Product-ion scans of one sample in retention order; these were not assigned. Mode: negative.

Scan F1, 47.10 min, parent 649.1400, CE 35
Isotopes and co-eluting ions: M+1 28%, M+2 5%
605.479; 1949
606.219; 10000

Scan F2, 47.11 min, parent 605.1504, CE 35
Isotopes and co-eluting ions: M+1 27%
545.205; 10000
563.228; 3389

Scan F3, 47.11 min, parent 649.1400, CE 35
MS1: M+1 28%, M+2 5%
313.194; 490
605.199; 701
606.424; 1555
607.230; 10000

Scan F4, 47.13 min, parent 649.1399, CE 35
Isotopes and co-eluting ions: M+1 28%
605.212; 10000

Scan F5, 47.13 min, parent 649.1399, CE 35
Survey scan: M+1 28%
606.158; 10000

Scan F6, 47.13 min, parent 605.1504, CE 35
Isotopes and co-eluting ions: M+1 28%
545.217; 10000
563.253; 3936

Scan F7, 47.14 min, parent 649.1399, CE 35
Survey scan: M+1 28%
313.198; 682
605.226; 553
606.452; 1893
607.230; 10000

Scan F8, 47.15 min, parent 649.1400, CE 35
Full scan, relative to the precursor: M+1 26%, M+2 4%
605.208; 10000

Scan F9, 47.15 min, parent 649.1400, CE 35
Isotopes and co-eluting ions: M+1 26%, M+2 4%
605.151; 453
606.196; 10000

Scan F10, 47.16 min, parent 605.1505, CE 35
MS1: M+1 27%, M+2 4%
545.229; 10000
563.202; 3699

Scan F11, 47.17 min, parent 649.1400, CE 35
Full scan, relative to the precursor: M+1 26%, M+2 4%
313.173; 1222
605.232; 726
606.389; 1086
607.267; 10000

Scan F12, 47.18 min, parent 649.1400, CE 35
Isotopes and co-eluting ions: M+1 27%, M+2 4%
605.208; 10000

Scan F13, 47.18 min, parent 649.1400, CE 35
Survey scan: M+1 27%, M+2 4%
605.301; 946
606.233; 10000

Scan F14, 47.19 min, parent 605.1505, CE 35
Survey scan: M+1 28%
545.198; 10000
563.228; 3784

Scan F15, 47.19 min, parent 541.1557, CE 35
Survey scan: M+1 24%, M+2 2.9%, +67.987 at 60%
159.999; 454
203.042; 10000

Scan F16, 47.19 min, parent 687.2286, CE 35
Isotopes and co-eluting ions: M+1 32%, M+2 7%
311.088; 9053
357.247; 515
463.158; 1377
507.340; 688
657.317; 6934
669.239; 10000

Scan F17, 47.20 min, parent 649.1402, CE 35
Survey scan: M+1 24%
605.218; 10000

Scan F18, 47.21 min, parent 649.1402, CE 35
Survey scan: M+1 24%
605.586; 1088
606.296; 10000

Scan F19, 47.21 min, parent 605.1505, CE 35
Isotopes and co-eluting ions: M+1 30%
545.239; 10000
563.198; 4207

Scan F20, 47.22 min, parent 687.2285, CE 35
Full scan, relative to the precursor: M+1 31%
311.133; 8882
463.297; 891
507.303; 542
657.260; 6519
669.370; 10000

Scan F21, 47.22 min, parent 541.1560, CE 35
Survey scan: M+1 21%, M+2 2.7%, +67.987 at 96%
160.078; 477
203.034; 10000

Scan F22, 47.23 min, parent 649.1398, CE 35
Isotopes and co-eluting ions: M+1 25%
605.205; 10000

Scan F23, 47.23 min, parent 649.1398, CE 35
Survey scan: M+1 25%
605.594; 2277
606.325; 10000

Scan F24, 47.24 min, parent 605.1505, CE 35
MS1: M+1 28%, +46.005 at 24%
545.205; 10000
563.222; 4980

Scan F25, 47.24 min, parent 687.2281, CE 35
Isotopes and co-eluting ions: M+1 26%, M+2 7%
311.126; 7905
331.158; 584
463.144; 995
657.270; 6162
669.261; 10000

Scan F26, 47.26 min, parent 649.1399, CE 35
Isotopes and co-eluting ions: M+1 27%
605.198; 10000

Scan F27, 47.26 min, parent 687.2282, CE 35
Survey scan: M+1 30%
297.011; 421
311.065; 8784
463.229; 1168
657.249; 6558
669.311; 10000

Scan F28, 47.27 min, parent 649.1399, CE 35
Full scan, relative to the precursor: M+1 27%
605.574; 1255
606.204; 10000

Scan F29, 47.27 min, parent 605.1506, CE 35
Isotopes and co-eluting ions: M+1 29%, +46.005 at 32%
269.088; 432
545.302; 10000
563.194; 5752

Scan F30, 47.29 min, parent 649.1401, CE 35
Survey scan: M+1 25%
605.166; 10000

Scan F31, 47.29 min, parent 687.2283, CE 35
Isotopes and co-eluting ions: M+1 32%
311.125; 8433
463.251; 868
657.263; 6548
669.276; 10000

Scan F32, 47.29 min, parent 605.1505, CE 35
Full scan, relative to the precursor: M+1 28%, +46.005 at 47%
269.105; 455
545.188; 10000
563.207; 6191

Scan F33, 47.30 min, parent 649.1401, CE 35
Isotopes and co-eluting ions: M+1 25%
606.110; 10000
631.569; 790

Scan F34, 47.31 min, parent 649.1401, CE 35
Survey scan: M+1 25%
605.202; 10000

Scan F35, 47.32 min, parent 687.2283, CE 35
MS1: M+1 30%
311.174; 8906
331.236; 442
463.237; 1512
563.314; 403
657.230; 7720
669.245; 10000

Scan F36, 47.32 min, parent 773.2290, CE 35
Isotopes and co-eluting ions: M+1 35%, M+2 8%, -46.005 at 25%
361.218; 1707
403.219; 1959
449.333; 2112
565.497; 1970
577.409; 1813
637.524; 1885
640.340; 1777
686.741; 2561
688.016; 1942
695.895; 2993
699.237; 3167
713.202; 1802
722.476; 3428
727.379; 3389
728.478; 10000
729.369; 6680
741.392; 2908
743.161; 1930
750.334; 6895
753.439; 2581
754.437; 3088
755.275; 6343

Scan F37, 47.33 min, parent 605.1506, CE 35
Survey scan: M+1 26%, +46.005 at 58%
269.171; 548
545.239; 10000
563.231; 7275

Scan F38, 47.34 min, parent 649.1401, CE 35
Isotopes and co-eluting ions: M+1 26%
605.203; 10000

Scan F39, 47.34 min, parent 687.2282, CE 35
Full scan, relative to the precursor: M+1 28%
311.093; 9785
331.160; 658
463.219; 1372
563.233; 405
657.334; 9185
669.245; 10000

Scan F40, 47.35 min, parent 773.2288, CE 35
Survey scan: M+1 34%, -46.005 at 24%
311.209; 1482
327.196; 1698
351.183; 1362
356.203; 1080
361.363; 3081
395.423; 1235
449.527; 1351
576.936; 2808
605.251; 1459
687.496; 1661
688.768; 2032
693.920; 1498
699.578; 1154
710.485; 3872
727.571; 1761
728.322; 2295
729.383; 10000
743.605; 2322
750.724; 1711
753.148; 1373
754.453; 3438
755.436; 3032

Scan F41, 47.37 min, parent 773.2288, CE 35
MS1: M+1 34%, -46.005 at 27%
401.188; 4309
403.382; 3137
427.247; 5425
445.980; 4058
450.307; 5649
478.906; 3718
488.979; 2469
523.428; 4597
564.454; 4028
577.438; 2549
651.227; 2837
658.328; 3787
683.245; 2556
687.255; 3933
727.280; 7573
729.200; 8999
736.328; 5063
737.387; 4075
742.219; 8550
752.959; 4270
754.328; 10000
755.217; 9229

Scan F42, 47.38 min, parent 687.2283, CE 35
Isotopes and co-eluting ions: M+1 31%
311.105; 9990
331.197; 513
463.149; 1323
657.234; 7900
669.269; 10000

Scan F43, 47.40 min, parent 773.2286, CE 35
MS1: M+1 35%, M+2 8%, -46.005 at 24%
479.251; 1794
553.135; 3464
577.251; 2108
611.224; 2196
613.303; 1866
670.259; 2480
687.483; 2162
688.784; 3833
696.355; 1794
710.281; 3376
713.398; 1899
723.072; 2125
726.994; 2754
728.343; 2280
729.374; 10000
743.356; 7490
751.367; 1796
752.473; 2822
753.165; 4307
754.291; 2004
755.323; 2561
758.369; 1755

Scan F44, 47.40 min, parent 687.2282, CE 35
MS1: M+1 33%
311.084; 10000
331.173; 482
463.200; 1227
657.219; 7949
669.318; 8350

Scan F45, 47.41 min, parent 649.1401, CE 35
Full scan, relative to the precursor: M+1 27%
605.194; 10000

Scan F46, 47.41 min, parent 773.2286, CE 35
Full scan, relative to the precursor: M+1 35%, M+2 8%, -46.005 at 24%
269.984; 1556
272.073; 1549
360.128; 1577
426.823; 1823
530.942; 1637
597.491; 2480
640.330; 2180
668.469; 1943
669.919; 1726
685.529; 1826
688.317; 8389
693.999; 2725
715.273; 2852
726.259; 3171
729.386; 3188
730.285; 10000
737.768; 2035
739.278; 1653
743.159; 1954
744.498; 2341
755.711; 2426
756.434; 5210

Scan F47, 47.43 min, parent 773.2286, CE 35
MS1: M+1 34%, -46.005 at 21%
311.198; 3291
353.142; 3752
415.117; 4624
541.342; 3826
549.267; 3213
559.503; 4922
563.340; 3345
565.334; 3748
577.282; 3540
596.380; 3525
621.017; 4414
635.589; 6250
675.367; 5283
680.154; 3274
687.087; 10000
691.226; 3733
727.336; 3728
729.616; 7856
739.485; 3806
742.182; 4407
743.584; 9873
755.463; 4763

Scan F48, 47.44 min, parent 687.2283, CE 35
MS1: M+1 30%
311.104; 10000
331.208; 773
463.219; 1525
563.207; 422
657.234; 7803
669.258; 7798

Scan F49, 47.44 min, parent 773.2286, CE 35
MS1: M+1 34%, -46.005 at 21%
358.306; 2766
359.410; 4019
383.347; 2678
419.258; 3420
482.313; 2722
503.992; 2769
531.396; 3218
636.646; 3057
669.716; 4583
684.193; 7119
687.442; 2881
688.488; 3789
714.318; 7075
716.364; 9634
720.090; 3816
729.961; 10000
738.220; 5244
744.514; 7119
752.474; 8486
755.419; 6309
756.615; 8467
764.574; 5132

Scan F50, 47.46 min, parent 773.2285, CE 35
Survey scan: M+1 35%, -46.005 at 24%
237.265; 2146
288.155; 3430
311.109; 3213
357.179; 3022
363.143; 2561
406.924; 2051
563.146; 1932
564.349; 3701
566.530; 1896
641.537; 3013
643.584; 2322
650.191; 1818
709.283; 2676
711.147; 1843
713.385; 3381
727.106; 5298
728.344; 4109
729.396; 10000
743.128; 3323
750.816; 2639
754.413; 6118
755.281; 7271

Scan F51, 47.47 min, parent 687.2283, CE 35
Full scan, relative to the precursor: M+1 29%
311.157; 9985
331.168; 828
463.206; 1537
563.337; 540
657.356; 7300
669.272; 10000

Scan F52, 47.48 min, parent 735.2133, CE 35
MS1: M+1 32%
269.081; 1760
545.199; 2793
563.204; 10000
717.229; 1343

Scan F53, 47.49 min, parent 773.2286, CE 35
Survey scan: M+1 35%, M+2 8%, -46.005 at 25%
324.910; 1327
383.110; 2532
397.396; 1137
403.497; 1367
447.006; 1454
563.107; 1345
577.115; 1364
595.673; 1200
597.319; 1665
601.434; 1259
606.043; 1536
684.470; 3340
713.251; 3591
727.012; 1499
728.141; 1516
729.140; 10000
729.765; 1475
742.384; 1945
743.319; 2059
753.285; 1569
754.689; 2052
755.480; 5605

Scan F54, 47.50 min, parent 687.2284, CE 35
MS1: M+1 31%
311.102; 10000
331.262; 635
463.278; 1399
657.259; 6753
669.244; 9971

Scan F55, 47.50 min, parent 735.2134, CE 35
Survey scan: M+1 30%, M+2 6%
269.069; 1674
545.286; 2769
563.216; 10000
657.301; 429
717.328; 1354

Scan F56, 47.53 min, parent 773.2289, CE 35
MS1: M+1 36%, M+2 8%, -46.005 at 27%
371.172; 2942
386.355; 3542
389.307; 2581
419.141; 2490
548.387; 2430
571.540; 5928
577.384; 7539
686.234; 3945
687.291; 10000
698.217; 3433
708.720; 3533
711.459; 4194
713.195; 3540
725.268; 3955
727.151; 6987
728.699; 4028
729.413; 7905
737.192; 2556
743.193; 8086
745.485; 4961
755.152; 8838
758.335; 3518

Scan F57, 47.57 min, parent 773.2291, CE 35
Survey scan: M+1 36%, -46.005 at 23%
311.219; 1711
344.276; 1405
359.296; 2695
383.178; 3596
417.108; 2363
523.231; 2452
557.345; 1109
563.368; 1619
577.170; 1997
580.440; 1379
587.556; 2023
594.251; 1779
595.396; 1693
622.530; 1128
641.338; 1113
666.651; 1672
687.202; 4824
711.454; 1376
727.199; 2603
729.272; 7017
743.320; 1365
755.167; 10000

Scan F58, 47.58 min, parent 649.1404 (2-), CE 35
379.308; 7427
388.314; 3628
495.170; 1595
516.918; 2064
569.409; 2671
586.595; 5581
601.950; 10000
605.408; 3875
628.992; 887
630.397; 2888
631.260; 5464
1177.020; 6890

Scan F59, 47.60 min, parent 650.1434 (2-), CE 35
232.159; 2522
447.301; 1490
473.638; 10000
521.121; 3743
604.169; 1455
606.782; 5073
631.444; 4290

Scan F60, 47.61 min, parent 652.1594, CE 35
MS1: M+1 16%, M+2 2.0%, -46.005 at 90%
605.275; 1163
607.196; 10000
608.354; 1050

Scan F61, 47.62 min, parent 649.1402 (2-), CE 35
379.413; 3857
403.327; 2871
487.204; 8198
495.466; 7871
529.586; 9531
589.171; 10000

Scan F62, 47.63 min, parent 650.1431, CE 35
430.236; 1669
560.469; 807
575.165; 3481
591.083; 1670
605.484; 4192
606.182; 10000
629.713; 3823

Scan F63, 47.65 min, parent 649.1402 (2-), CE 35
225.323; 1729
284.051; 623
403.375; 993
517.502; 448
588.474; 10000
589.431; 1888
605.195; 2952
606.094; 2373
607.204; 1006

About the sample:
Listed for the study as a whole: Petroselinum crispum, blank sample
Acquired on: LTQ-FT (Thermo Fisher Scientific)
Run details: cultivar: Paramount; organism: Petroselinum crispum; tissue: root
Data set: LC-MS analysis of parsley
